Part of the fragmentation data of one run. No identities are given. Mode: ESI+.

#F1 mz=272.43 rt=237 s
105.07 <56>
118.00 <62>
134.95 <57>
136.95 <56>
145.67 <53>
150.87 <55>
152.01 <54>
158.93 <59>
170.97 <64>
176.93 <63>
178.92 <65>
185.91 <63>
186.93 <56>
194.91 <92>
197.89 <53>
198.93 <82>
199.01 <59>
202.88 <61>
208.91 <54>
214.92 <82>
215.42 <55>
215.89 <53>
222.91 <58>
225.37 <61>
225.91 <92>
232.93 <100>
234.95 <98>
269.91 <64>

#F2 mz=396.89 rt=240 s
45.21 <49>
93.11 <43>
158.97 <48>
187.19 <43>
276.44 <49>
282.86 <50>
290.90 <73>
292.36 <44>
296.18 <48>
302.16 <57>
304.84 <67>
305.85 <48>
311.83 <44>
312.38 <82>
312.84 <45>
314.85 <45>
316.88 <53>
318.89 <45>
320.88 <44>
329.85 <45>
330.40 <50>
330.86 <45>
349.34 <44>
354.91 <48>
357.87 <69>
359.89 <100>
377.90 <61>
378.91 <45>

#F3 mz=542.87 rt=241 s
119.04 <31>
133.09 <31>
150.97 <43>
171.13 <29>
184.08 <31>
216.08 <29>
277.14 <31>
281.69 <34>
292.48 <31>
312.46 <100>
320.45 <30>
321.46 <29>
330.47 <56>
331.64 <32>
332.86 <39>
339.48 <91>
339.99 <46>
368.88 <40>
377.48 <37>
380.86 <29>
386.47 <31>
392.83 <38>
410.83 <39>
413.80 <31>
428.85 <53>
430.85 <33>
442.48 <52>
444.31 <31>

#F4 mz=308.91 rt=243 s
125.95 <38>
167.92 <63>
203.93 <42>
215.44 <45>
215.90 <41>
223.45 <43>
225.40 <43>
230.94 <40>
232.97 <42>
233.91 <49>
234.41 <42>
239.39 <49>
239.44 <42>
243.87 <45>
248.91 <42>
250.91 <80>
251.91 <100>
260.91 <39>
262.42 <47>
263.89 <43>
264.38 <39>
267.17 <38>
269.92 <38>
282.92 <41>
286.94 <81>
290.90 <93>
292.89 <37>
299.90 <37>

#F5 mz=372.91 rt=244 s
115.37 <47>
169.40 <36>
174.95 <45>
179.01 <39>
210.92 <42>
227.12 <39>
240.38 <39>
263.88 <42>
272.90 <39>
273.86 <37>
289.95 <42>
290.39 <41>
291.06 <52>
296.83 <38>
307.90 <42>
312.38 <38>
318.87 <62>
319.88 <55>
320.87 <51>
322.90 <44>
329.90 <40>
330.38 <44>
334.86 <38>
336.87 <92>
338.88 <66>
346.87 <65>
353.37 <41>
354.89 <100>

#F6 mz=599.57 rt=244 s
89.54 <24>
116.07 <27>
134.06 <24>
140.14 <28>
161.15 <24>
202.06 <25>
216.90 <25>
221.13 <20>
225.14 <20>
257.09 <24>
280.99 <20>
293.87 <23>
295.19 <22>
328.19 <22>
372.80 <26>
420.15 <33>
428.86 <22>
433.19 <25>
460.41 <20>
461.43 <21>
474.51 <20>
480.53 <21>
512.24 <22>
535.78 <25>
560.01 <25>
582.28 <29>
595.84 <22>
599.54 <100>

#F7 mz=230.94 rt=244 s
46.73 <48>
73.99 <52>
106.97 <56>
111.92 <50>
134.02 <47>
134.95 <54>
136.95 <67>
143.00 <45>
146.92 <93>
147.91 <63>
151.01 <49>
155.92 <69>
158.93 <55>
160.91 <48>
166.96 <49>
173.93 <55>
174.93 <59>
177.90 <53>
180.92 <52>
182.94 <49>
191.42 <61>
191.95 <46>
194.91 <100>
200.95 <59>
201.94 <54>
203.91 <55>
212.92 <67>
215.43 <62>

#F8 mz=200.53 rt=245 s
91.95 <29>
116.97 <58>
117.93 <27>
120.95 <26>
133.02 <26>
134.07 <27>
136.09 <26>
138.95 <34>
138.97 <25>
139.96 <29>
140.96 <69>
142.97 <27>
143.95 <29>
143.99 <35>
146.95 <27>
148.09 <28>
155.94 <30>
156.97 <76>
157.97 <28>
157.99 <25>
158.97 <100>
164.93 <32>
167.96 <29>
171.96 <33>
172.98 <31>
174.99 <44>
176.98 <47>
194.91 <28>

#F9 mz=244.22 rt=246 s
114.99 <47>
138.11 <43>
141.16 <59>
146.42 <45>
148.98 <42>
164.92 <49>
164.96 <46>
176.90 <46>
182.93 <42>
183.12 <42>
185.91 <100>
193.92 <41>
193.94 <45>
198.95 <41>
200.95 <50>
201.92 <46>
203.91 <73>
204.92 <41>
206.89 <56>
208.99 <43>
212.92 <42>
217.94 <46>
228.98 <45>
230.93 <46>
231.44 <44>
232.45 <42>
235.17 <42>
240.95 <48>

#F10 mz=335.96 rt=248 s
108.55 <29>
144.00 <30>
166.57 <27>
173.04 <35>
194.94 <35>
196.88 <38>
200.41 <31>
206.91 <31>
215.88 <29>
224.89 <29>
231.90 <75>
244.87 <30>
248.90 <29>
251.43 <28>
253.38 <31>
256.87 <28>
258.89 <36>
260.91 <32>
261.91 <33>
266.84 <29>
276.91 <100>
277.90 <35>
279.89 <33>
281.88 <29>
287.90 <36>
290.89 <34>
294.92 <39>
313.20 <28>

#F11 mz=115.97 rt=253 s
116.06 <100>

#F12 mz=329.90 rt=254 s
51.33 <30>
95.18 <38>
112.05 <30>
140.14 <56>
158.92 <29>
185.52 <33>
212.93 <30>
221.43 <37>
224.90 <30>
245.91 <29>
252.89 <34>
253.88 <30>
260.92 <59>
261.42 <38>
264.88 <30>
268.93 <37>
270.42 <36>
270.93 <29>
272.89 <47>
273.13 <35>
282.39 <42>
282.89 <35>
290.90 <100>
291.23 <39>
295.59 <30>
299.56 <34>
299.90 <32>
300.90 <56>

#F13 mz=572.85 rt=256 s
129.83 <27>
256.15 <29>
311.41 <24>
353.25 <28>
385.03 <23>
397.88 <23>
413.21 <23>
427.53 <24>
428.27 <27>
444.27 <23>
448.28 <30>
448.79 <31>
449.28 <24>
458.48 <29>
472.46 <22>
472.80 <26>
482.48 <24>
489.34 <28>
499.50 <30>
502.90 <23>
503.16 <28>
506.25 <23>
508.48 <27>
530.77 <23>
552.80 <34>
566.77 <28>
572.82 <100>
572.86 <30>

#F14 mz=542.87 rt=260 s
152.97 <25>
162.03 <32>
246.47 <29>
302.45 <27>
321.46 <33>
330.47 <60>
339.47 <62>
343.50 <26>
348.48 <36>
350.86 <27>
357.22 <36>
368.45 <67>
377.48 <40>
381.46 <27>
386.48 <64>
395.49 <100>
396.81 <25>
404.18 <26>
410.84 <46>
412.86 <33>
428.85 <33>
434.50 <28>
442.49 <36>
446.87 <31>
449.28 <28>
449.79 <25>
480.49 <27>
501.84 <28>

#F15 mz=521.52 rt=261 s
310.90 <36>
336.88 <33>
368.47 <95>
377.48 <35>
381.86 <40>
395.47 <32>
414.97 <45>
424.48 <36>
433.48 <36>
433.50 <36>
435.48 <38>
435.84 <43>
442.49 <100>
442.98 <40>
448.81 <36>
460.61 <32>
464.78 <36>
480.49 <90>
481.48 <35>
489.50 <46>
493.15 <34>
498.49 <72>
498.64 <32>
498.99 <82>
499.02 <39>
501.81 <42>
507.48 <57>
510.02 <33>

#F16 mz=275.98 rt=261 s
54.38 <8>
70.26 <8>
116.93 <17>
130.55 <8>
140.92 <11>
143.04 <8>
155.97 <9>
158.91 <8>
160.11 <8>
180.92 <17>
183.98 <8>
191.95 <8>
194.91 <15>
195.40 <8>
195.42 <9>
198.93 <100>
199.93 <12>
200.93 <17>
208.38 <11>
212.92 <12>
214.93 <8>
216.94 <73>
218.93 <11>
219.92 <9>
222.89 <9>
224.92 <10>
234.95 <38>
254.40 <10>

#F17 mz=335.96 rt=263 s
83.54 <21>
105.51 <26>
136.94 <29>
144.13 <21>
198.95 <26>
206.01 <26>
213.37 <21>
233.90 <24>
236.87 <26>
244.17 <26>
245.86 <23>
251.87 <27>
253.87 <22>
258.90 <28>
259.89 <26>
262.86 <21>
263.13 <22>
270.22 <25>
272.89 <22>
276.91 <100>
290.89 <32>
294.92 <64>
294.98 <26>
298.40 <25>
300.55 <24>
312.82 <21>
312.95 <27>
321.56 <25>

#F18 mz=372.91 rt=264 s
123.09 <33>
158.03 <28>
180.96 <26>
201.09 <25>
234.39 <30>
234.92 <32>
243.88 <36>
245.88 <30>
263.88 <28>
268.16 <29>
276.51 <26>
276.86 <28>
288.88 <25>
289.58 <29>
312.91 <40>
318.86 <42>
318.95 <26>
319.34 <31>
319.90 <40>
321.85 <28>
336.87 <58>
337.87 <26>
339.88 <27>
346.87 <51>
350.39 <25>
350.87 <26>
354.89 <100>
362.86 <26>

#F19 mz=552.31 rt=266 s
184.08 <83>
202.08 <32>
211.12 <29>
336.85 <47>
379.35 <34>
381.38 <34>
397.22 <34>
404.44 <38>
410.79 <30>
424.81 <29>
425.17 <35>
428.87 <31>
429.82 <42>
429.97 <42>
430.85 <29>
431.16 <29>
432.85 <36>
442.48 <38>
449.87 <28>
452.01 <37>
472.79 <29>
498.48 <75>
510.06 <32>
518.22 <34>
519.00 <100>
536.21 <29>
552.19 <29>
552.30 <57>

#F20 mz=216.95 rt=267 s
101.95 <54>
133.14 <55>
134.94 <44>
136.95 <44>
140.02 <53>
146.45 <47>
146.91 <61>
151.92 <46>
155.92 <87>
157.92 <50>
164.09 <49>
166.94 <70>
172.43 <48>
173.89 <49>
173.93 <47>
174.98 <47>
175.44 <49>
175.95 <53>
176.43 <58>
182.94 <100>
184.95 <50>
191.94 <56>
194.90 <45>
198.00 <67>
198.93 <68>
201.96 <53>
202.93 <46>
202.96 <54>

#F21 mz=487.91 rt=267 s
83.90 <20>
96.64 <18>
112.66 <22>
139.08 <17>
191.06 <18>
254.41 <18>
282.00 <17>
284.34 <20>
314.85 <27>
332.86 <41>
333.85 <20>
336.85 <18>
350.88 <32>
363.84 <18>
374.82 <25>
380.85 <18>
390.21 <17>
392.84 <100>
394.82 <20>
397.40 <17>
410.84 <93>
417.84 <17>
423.85 <19>
424.27 <20>
428.85 <48>
428.91 <19>
429.87 <19>
450.32 <19>

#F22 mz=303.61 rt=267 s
116.17 <53>
163.08 <60>
164.97 <49>
167.43 <60>
186.58 <53>
204.94 <56>
212.92 <77>
213.88 <52>
213.98 <57>
215.89 <55>
218.90 <61>
226.42 <49>
231.89 <63>
232.94 <58>
238.89 <100>
240.92 <66>
243.90 <63>
246.87 <61>
251.90 <68>
265.51 <53>
271.84 <51>
272.42 <61>
275.12 <51>
282.89 <71>
282.92 <68>
286.14 <50>
286.93 <66>
300.92 <69>

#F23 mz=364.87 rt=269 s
133.10 <26>
139.26 <39>
140.15 <100>
141.15 <29>
170.92 <26>
181.99 <26>
212.92 <28>
230.93 <27>
238.40 <36>
251.09 <30>
267.95 <29>
275.87 <30>
278.91 <27>
282.87 <30>
283.85 <32>
299.55 <36>
300.88 <33>
301.91 <27>
303.09 <27>
304.06 <35>
312.36 <31>
321.37 <28>
321.89 <39>
322.91 <32>
324.91 <27>
329.90 <31>
364.86 <28>
365.19 <28>

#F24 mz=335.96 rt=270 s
100.87 <32>
145.47 <26>
173.93 <28>
178.98 <31>
194.00 <30>
198.93 <40>
204.54 <35>
224.91 <31>
239.08 <32>
245.87 <32>
246.86 <30>
247.06 <27>
257.20 <28>
257.35 <29>
258.90 <100>
260.89 <29>
261.86 <29>
263.90 <33>
280.21 <40>
280.90 <27>
283.39 <33>
287.91 <27>
290.90 <68>
292.89 <29>
294.58 <36>
296.97 <29>
312.84 <28>
317.93 <27>

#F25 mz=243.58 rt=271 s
86.63 <30>
125.06 <31>
140.14 <50>
154.96 <34>
156.43 <31>
157.91 <31>
164.93 <61>
173.94 <30>
176.90 <100>
184.91 <36>
185.90 <59>
186.93 <30>
194.90 <59>
194.91 <45>
195.40 <33>
195.91 <35>
195.93 <34>
196.43 <31>
203.91 <91>
204.42 <89>
204.92 <35>
212.92 <71>
213.42 <41>
214.92 <31>
215.92 <34>
221.92 <37>
222.93 <36>
225.99 <32>

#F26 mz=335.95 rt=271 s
116.94 <28>
175.95 <25>
192.88 <25>
193.94 <28>
199.01 <24>
206.88 <24>
215.93 <29>
217.05 <28>
218.93 <26>
233.90 <33>
247.39 <26>
252.86 <26>
254.88 <34>
257.85 <24>
258.89 <41>
259.38 <29>
260.90 <27>
263.90 <25>
272.89 <29>
276.90 <100>
277.91 <32>
278.90 <37>
286.90 <47>
289.38 <25>
290.89 <48>
294.92 <36>
296.91 <24>
314.58 <30>

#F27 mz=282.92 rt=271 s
135.11 <40>
138.92 <45>
184.94 <52>
184.97 <38>
186.91 <74>
187.91 <42>
189.84 <40>
196.93 <39>
206.88 <43>
214.92 <43>
215.88 <48>
216.38 <39>
221.93 <46>
224.10 <38>
224.89 <74>
233.90 <48>
234.41 <51>
234.92 <43>
243.40 <47>
248.14 <50>
249.90 <57>
252.40 <57>
252.94 <48>
260.11 <39>
260.92 <71>
261.42 <73>
263.92 <45>
269.92 <100>

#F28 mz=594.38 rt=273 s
104.11 <31>
132.11 <65>
149.04 <37>
170.11 <33>
186.02 <48>
349.82 <33>
368.46 <40>
392.88 <46>
400.13 <46>
402.19 <31>
406.21 <32>
407.21 <39>
411.34 <31>
414.82 <32>
452.77 <38>
469.87 <38>
479.48 <36>
505.23 <35>
509.77 <39>
512.79 <46>
516.79 <41>
523.45 <39>
536.77 <34>
558.35 <37>
559.35 <33>
576.35 <100>
577.35 <43>
594.38 <46>

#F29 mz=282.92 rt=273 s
113.03 <45>
157.92 <47>
158.93 <42>
176.90 <43>
177.90 <35>
178.91 <41>
184.91 <36>
185.96 <42>
193.94 <47>
198.95 <48>
200.88 <39>
203.92 <47>
206.89 <66>
206.93 <40>
207.38 <37>
215.91 <47>
224.43 <58>
225.39 <40>
233.90 <44>
236.92 <43>
242.91 <100>
252.40 <50>
252.93 <40>
260.92 <37>
269.91 <39>
269.93 <44>
271.43 <45>
275.97 <49>

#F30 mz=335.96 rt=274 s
142.38 <37>
176.91 <52>
185.91 <45>
196.05 <48>
221.02 <40>
230.96 <42>
237.00 <40>
242.18 <53>
244.37 <37>
244.87 <35>
245.88 <84>
249.85 <53>
251.53 <35>
252.87 <45>
258.90 <48>
258.94 <35>
260.91 <37>
260.94 <35>
261.90 <42>
263.86 <36>
276.90 <100>
279.54 <37>
282.40 <42>
290.89 <99>
294.92 <54>
296.94 <41>
298.41 <36>
318.87 <36>

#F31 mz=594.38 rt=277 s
64.01 <49>
102.57 <35>
127.03 <38>
128.04 <40>
132.10 <32>
188.47 <40>
207.08 <31>
384.83 <73>
390.85 <33>
421.25 <34>
430.81 <41>
431.74 <39>
442.48 <42>
446.92 <35>
451.04 <37>
455.12 <31>
460.78 <38>
467.75 <35>
497.72 <38>
497.79 <38>
508.84 <33>
546.78 <31>
550.26 <33>
558.33 <30>
569.28 <31>
576.35 <100>
577.36 <59>
578.33 <31>

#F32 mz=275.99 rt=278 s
66.93 <12>
116.93 <13>
134.94 <17>
146.92 <8>
152.95 <11>
154.97 <9>
162.93 <13>
164.92 <8>
170.94 <9>
176.90 <8>
178.47 <8>
185.42 <10>
185.91 <9>
192.41 <8>
194.91 <17>
198.93 <100>
198.97 <9>
200.93 <8>
200.96 <9>
203.91 <8>
215.03 <10>
216.94 <47>
217.94 <13>
231.93 <10>
234.95 <29>
235.15 <9>
236.95 <13>
263.41 <9>

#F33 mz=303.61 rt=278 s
104.11 <36>
109.10 <34>
109.88 <36>
140.92 <35>
173.93 <38>
184.07 <100>
199.10 <34>
200.93 <34>
201.90 <34>
203.40 <38>
209.23 <39>
209.90 <36>
222.94 <64>
224.90 <40>
226.93 <40>
229.90 <55>
233.91 <40>
237.38 <34>
244.95 <34>
245.89 <86>
245.94 <35>
248.00 <37>
249.91 <42>
252.89 <36>
255.39 <44>
282.91 <40>
284.88 <37>
293.54 <38>

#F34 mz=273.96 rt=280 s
51.09 <12>
60.71 <11>
93.07 <13>
116.56 <12>
119.02 <12>
122.01 <11>
129.03 <13>
142.02 <11>
157.93 <13>
159.93 <11>
162.94 <21>
164.93 <12>
178.11 <13>
185.92 <11>
190.91 <11>
194.91 <22>
198.93 <100>
199.92 <19>
201.40 <11>
203.91 <17>
206.88 <18>
216.60 <12>
216.94 <67>
234.95 <31>
249.37 <11>
252.88 <12>
253.54 <11>
260.92 <11>

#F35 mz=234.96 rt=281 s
108.07 <15>
115.02 <13>
116.36 <13>
117.43 <15>
126.78 <15>
134.94 <13>
140.91 <14>
155.92 <14>
156.92 <15>
156.94 <15>
157.93 <15>
158.93 <15>
164.93 <14>
173.94 <20>
178.92 <14>
180.93 <29>
186.91 <14>
189.91 <15>
195.93 <18>
198.93 <100>
199.93 <28>
200.44 <15>
203.91 <15>
208.93 <46>
213.94 <15>
216.94 <52>
230.93 <13>
234.94 <40>

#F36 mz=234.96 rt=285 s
55.67 <18>
105.07 <28>
116.93 <26>
135.96 <19>
139.97 <17>
147.41 <16>
147.93 <17>
155.92 <16>
156.31 <17>
158.94 <17>
164.71 <15>
168.95 <16>
171.87 <21>
173.93 <17>
176.89 <17>
179.08 <17>
183.95 <17>
186.90 <23>
192.42 <20>
198.93 <100>
203.92 <16>
209.92 <15>
213.94 <15>
216.94 <40>
217.93 <28>
217.96 <16>
222.93 <17>
234.95 <31>

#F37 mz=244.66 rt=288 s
127.04 <54>
129.03 <58>
139.59 <56>
142.04 <53>
151.57 <59>
166.95 <52>
167.61 <53>
169.07 <54>
170.85 <55>
185.61 <53>
185.63 <60>
185.91 <97>
186.60 <55>
187.12 <70>
193.61 <54>
195.41 <52>
195.64 <100>
204.01 <54>
204.91 <55>
213.65 <57>
219.63 <82>
222.14 <59>
222.65 <64>
223.15 <56>
225.89 <58>
226.93 <53>
230.93 <65>
242.14 <53>

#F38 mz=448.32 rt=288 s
194.97 <35>
202.72 <39>
233.46 <30>
244.14 <32>
253.92 <31>
281.53 <31>
300.86 <37>
319.24 <49>
331.49 <30>
337.09 <30>
337.25 <86>
351.86 <30>
359.59 <31>
363.88 <34>
377.09 <30>
379.55 <34>
386.85 <34>
388.99 <33>
392.55 <34>
394.86 <30>
396.53 <32>
411.33 <31>
412.28 <100>
415.87 <46>
419.82 <32>
431.30 <38>
433.89 <31>
438.09 <39>

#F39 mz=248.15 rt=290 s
50.01 <28>
54.76 <28>
109.10 <29>
134.07 <31>
134.95 <28>
144.96 <31>
152.00 <29>
155.92 <100>
162.94 <32>
164.93 <34>
171.94 <29>
172.97 <33>
179.94 <35>
182.95 <49>
190.94 <34>
194.91 <35>
196.13 <29>
196.98 <35>
200.95 <38>
205.12 <29>
208.44 <33>
212.14 <31>
213.93 <42>
214.64 <38>
214.91 <29>
216.90 <31>
218.94 <31>
231.11 <31>

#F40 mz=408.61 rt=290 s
127.03 <86>
153.68 <50>
217.57 <55>
223.98 <58>
260.91 <50>
271.53 <51>
282.87 <49>
286.10 <50>
309.14 <50>
310.92 <72>
312.61 <53>
315.56 <52>
323.22 <53>
323.86 <55>
324.24 <61>
334.87 <61>
335.09 <56>
338.91 <100>
339.86 <52>
343.10 <51>
346.05 <52>
348.97 <50>
360.12 <61>
362.36 <54>
363.88 <64>
370.87 <50>
373.59 <52>
405.23 <50>

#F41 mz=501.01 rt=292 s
104.10 <33>
127.04 <32>
169.08 <33>
170.10 <32>
179.06 <30>
233.42 <35>
258.19 <30>
272.17 <37>
321.39 <30>
333.50 <43>
343.20 <100>
344.21 <42>
350.86 <33>
351.83 <34>
356.90 <44>
359.92 <34>
374.10 <33>
386.98 <36>
388.85 <36>
416.84 <36>
416.92 <33>
432.82 <31>
445.80 <42>
453.92 <45>
456.85 <41>
472.80 <33>
473.47 <52>
493.53 <33>

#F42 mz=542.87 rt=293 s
141.05 <42>
201.05 <44>
218.94 <27>
255.46 <33>
302.45 <27>
312.46 <46>
320.97 <29>
321.46 <38>
330.46 <33>
339.47 <65>
339.98 <33>
342.86 <28>
350.88 <36>
351.45 <34>
358.96 <36>
368.46 <70>
376.49 <35>
386.49 <100>
393.63 <44>
395.48 <70>
395.99 <31>
404.17 <30>
410.84 <41>
424.50 <35>
433.95 <61>
442.49 <76>
442.99 <50>
480.49 <32>

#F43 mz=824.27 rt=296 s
80.86 <18>
167.76 <24>
193.22 <20>
200.06 <19>
229.06 <21>
242.06 <100>
243.07 <25>
244.06 <19>
268.11 <24>
364.13 <27>
364.16 <29>
403.86 <24>
404.85 <24>
406.68 <31>
431.66 <20>
459.79 <22>
562.20 <20>
567.99 <28>
586.24 <24>
588.21 <25>
638.61 <18>
650.68 <32>
657.68 <22>
658.16 <20>
684.69 <23>
693.68 <21>
772.10 <25>
796.34 <30>

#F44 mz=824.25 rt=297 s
143.13 <25>
161.52 <21>
197.01 <22>
200.06 <26>
242.06 <100>
243.05 <16>
359.13 <16>
363.14 <18>
451.25 <20>
626.08 <22>
633.67 <20>
654.72 <19>
672.74 <41>
691.29 <26>
706.85 <17>
711.79 <20>
727.14 <31>
728.22 <24>
749.96 <18>
757.12 <20>
760.69 <16>
763.00 <19>
766.65 <16>
786.29 <17>
804.29 <19>
820.40 <19>
822.34 <16>
824.23 <24>

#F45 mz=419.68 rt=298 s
88.19 <41>
127.03 <87>
139.30 <41>
186.10 <37>
217.09 <36>
258.56 <42>
269.90 <36>
303.64 <39>
303.88 <41>
314.37 <41>
321.40 <38>
334.85 <37>
344.13 <38>
346.13 <45>
347.85 <38>
350.87 <41>
359.38 <42>
363.71 <38>
373.45 <47>
380.64 <40>
381.10 <43>
381.13 <66>
382.16 <38>
383.37 <39>
385.85 <43>
389.13 <37>
389.65 <100>
389.98 <42>

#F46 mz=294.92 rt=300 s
50.93 <42>
117.58 <46>
137.06 <48>
174.54 <47>
182.95 <45>
183.89 <48>
184.07 <41>
185.90 <41>
202.95 <44>
203.92 <44>
204.88 <45>
212.92 <63>
214.92 <100>
215.89 <48>
215.93 <42>
216.56 <45>
218.40 <41>
224.89 <83>
232.93 <56>
233.90 <53>
235.90 <41>
238.89 <42>
251.59 <50>
251.90 <42>
252.86 <43>
270.41 <42>
270.93 <42>
293.15 <55>

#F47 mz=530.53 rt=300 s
237.11 <52>
250.19 <47>
327.72 <44>
397.10 <43>
406.10 <40>
415.47 <51>
417.83 <38>
422.84 <40>
424.49 <44>
425.50 <59>
428.21 <42>
431.51 <41>
432.88 <50>
434.85 <43>
436.28 <40>
442.48 <40>
444.12 <44>
450.52 <39>
451.99 <48>
452.52 <48>
454.83 <40>
456.91 <45>
480.48 <52>
480.97 <45>
492.84 <100>
498.50 <61>
507.51 <50>
511.04 <53>

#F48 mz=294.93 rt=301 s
170.92 <51>
185.91 <51>
186.91 <37>
193.90 <41>
214.92 <100>
215.89 <38>
215.92 <36>
216.41 <45>
221.92 <43>
225.39 <37>
232.92 <60>
232.94 <51>
234.41 <38>
234.94 <37>
239.96 <51>
240.96 <40>
243.41 <36>
246.10 <36>
254.90 <44>
255.93 <40>
257.97 <85>
260.91 <84>
269.91 <36>
270.92 <39>
275.01 <45>
276.91 <49>
278.90 <63>
294.92 <42>

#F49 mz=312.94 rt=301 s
88.65 <29>
129.07 <20>
161.13 <21>
183.07 <37>
194.92 <21>
218.38 <20>
224.89 <35>
226.90 <25>
233.90 <25>
242.89 <20>
243.40 <20>
243.90 <23>
250.90 <21>
252.43 <28>
258.90 <40>
264.38 <20>
266.55 <26>
269.94 <23>
272.87 <47>
276.91 <91>
278.89 <20>
278.92 <21>
279.90 <22>
281.39 <24>
290.90 <31>
294.92 <100>
296.91 <30>
299.89 <24>

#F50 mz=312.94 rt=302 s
179.14 <27>
196.91 <23>
201.08 <28>
203.08 <22>
206.91 <28>
210.12 <22>
214.91 <24>
217.90 <23>
219.10 <20>
220.89 <23>
224.91 <23>
233.90 <26>
234.90 <22>
246.37 <21>
248.24 <29>
252.42 <23>
253.89 <22>
258.90 <82>
259.90 <30>
263.87 <22>
270.92 <28>
272.90 <20>
276.91 <100>
281.41 <20>
286.90 <38>
294.91 <44>
304.54 <24>
306.57 <23>

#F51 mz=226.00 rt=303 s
86.61 <21>
89.67 <23>
107.32 <23>
123.11 <20>
133.98 <23>
136.94 <20>
138.96 <49>
142.98 <31>
144.00 <19>
146.91 <25>
156.97 <22>
158.07 <20>
163.97 <19>
165.02 <22>
165.43 <20>
166.96 <20>
167.45 <19>
168.91 <21>
173.94 <20>
174.44 <20>
178.45 <24>
178.92 <23>
182.94 <25>
184.46 <24>
184.97 <100>
191.94 <21>
196.95 <26>
209.14 <21>

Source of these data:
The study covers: Acropora yongei, Pocillopora damicornis, Bryopsis, Halimeda
Instrument: maXis
Method: maXis instrument
Study: coral-algae laboratory interaction experiments
